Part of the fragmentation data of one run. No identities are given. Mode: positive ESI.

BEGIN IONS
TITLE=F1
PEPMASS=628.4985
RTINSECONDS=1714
177.1063 127
209.1935 133
273.2444 999
274.2555 318
279.1795 232
336.2531 204
361.3246 116
373.1025 174
379.3122 208
415.2556 140
419.3333 548
611.4747 423
612.4924 159
626.3629 140
END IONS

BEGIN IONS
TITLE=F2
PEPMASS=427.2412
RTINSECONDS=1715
111.0507 482
112.0462 226
130.0379 235
270.0388 198
295.2298 553
301.1322 477
302.1476 192
315.1161 531
358.1372 241
365.1972 214
394.2566 812
395.2624 241
424.3358 223
425.2880 999
END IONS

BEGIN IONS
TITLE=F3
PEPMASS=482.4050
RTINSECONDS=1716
133.0848 106
283.1757 999
284.1725 114
285.1761 20
465.3690 24
END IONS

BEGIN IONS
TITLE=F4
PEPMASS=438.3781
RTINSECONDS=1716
105.0641 92
130.0404 95
133.0865 128
283.2438 86
314.0184 80
323.9220 78
324.0775 999
325.0919 243
357.1417 209
363.3138 112
392.3001 72
421.3536 405
422.3564 195
436.3163 97
END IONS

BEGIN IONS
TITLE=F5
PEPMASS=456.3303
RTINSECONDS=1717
105.0811 999
111.0795 732
121.0606 732
150.0604 704
161.1225 732
227.1190 788
291.2441 746
331.2249 746
343.1364 704
357.1516 774
413.2720 845
419.3072 690
441.3101 900
454.2909 690
END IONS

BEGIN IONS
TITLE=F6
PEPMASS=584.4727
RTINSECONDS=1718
105.0634 369
106.0686 386
131.1025 290
273.2422 282
293.1853 270
295.2307 303
338.1031 999
357.1519 307
375.2977 684
376.3286 274
416.1150 236
443.2216 265
449.2667 435
567.4460 493
END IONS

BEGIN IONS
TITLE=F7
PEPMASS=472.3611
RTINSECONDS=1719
98.9795 165
103.0735 493
291.2302 546
292.2264 127
295.2229 116
299.2584 895
300.2599 149
329.2007 744
330.1965 184
335.2564 171
338.0982 120
347.2139 200
455.3538 147
472.3567 999
END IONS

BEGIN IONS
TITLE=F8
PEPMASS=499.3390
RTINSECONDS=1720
121.0504 560
130.0437 384
131.0520 774
291.2349 353
292.2292 347
299.2882 317
335.2592 360
357.1627 676
359.2127 457
387.2315 560
398.2924 372
497.3571 323
497.4963 347
499.3395 999
END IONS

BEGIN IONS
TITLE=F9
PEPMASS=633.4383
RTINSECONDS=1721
270.0319 39
301.2074 41
335.1628 47
335.2523 38
357.1441 52
358.1503 49
390.1328 40
414.3365 40
415.3904 59
425.3925 45
489.2964 39
615.4181 54
630.5009 49
633.4323 999
END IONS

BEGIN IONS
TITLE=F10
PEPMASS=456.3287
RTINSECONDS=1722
87.0417 745
91.0474 344
103.0559 144
119.0492 144
121.0673 245
271.1955 217
291.2349 864
313.1624 999
335.2621 200
336.2691 125
345.1865 142
357.1328 140
413.2473 161
454.2931 150
END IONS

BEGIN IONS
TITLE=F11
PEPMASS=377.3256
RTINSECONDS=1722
93.0649 301
102.0619 301
107.0623 301
133.0802 602
136.0668 293
286.1733 634
299.2294 476
319.2765 270
335.1530 278
335.2493 325
349.3427 365
360.2206 357
363.3010 325
375.2504 999
END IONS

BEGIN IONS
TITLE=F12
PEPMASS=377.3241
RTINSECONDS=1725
102.0563 245
106.0455 194
107.0677 144
140.9915 128
255.2264 999
300.2080 167
317.1173 163
319.2769 132
340.2779 214
344.2341 140
349.3199 179
359.2405 159
361.2460 155
375.2682 474
END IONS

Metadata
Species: Bacteria (unidentified marine isolate)
Mass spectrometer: micrOTOF-Q II
Preparation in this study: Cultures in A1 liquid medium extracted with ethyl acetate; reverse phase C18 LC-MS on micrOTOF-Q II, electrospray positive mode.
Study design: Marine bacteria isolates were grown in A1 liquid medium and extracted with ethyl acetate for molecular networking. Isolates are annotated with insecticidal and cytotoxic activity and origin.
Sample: extract: ethyl acetate; material: bacterial culture extract; medium: A1 liquid medium; method: C18 reverse phase, ESI positive, micrOTOF-Q II; insecticidal activity class: C
Data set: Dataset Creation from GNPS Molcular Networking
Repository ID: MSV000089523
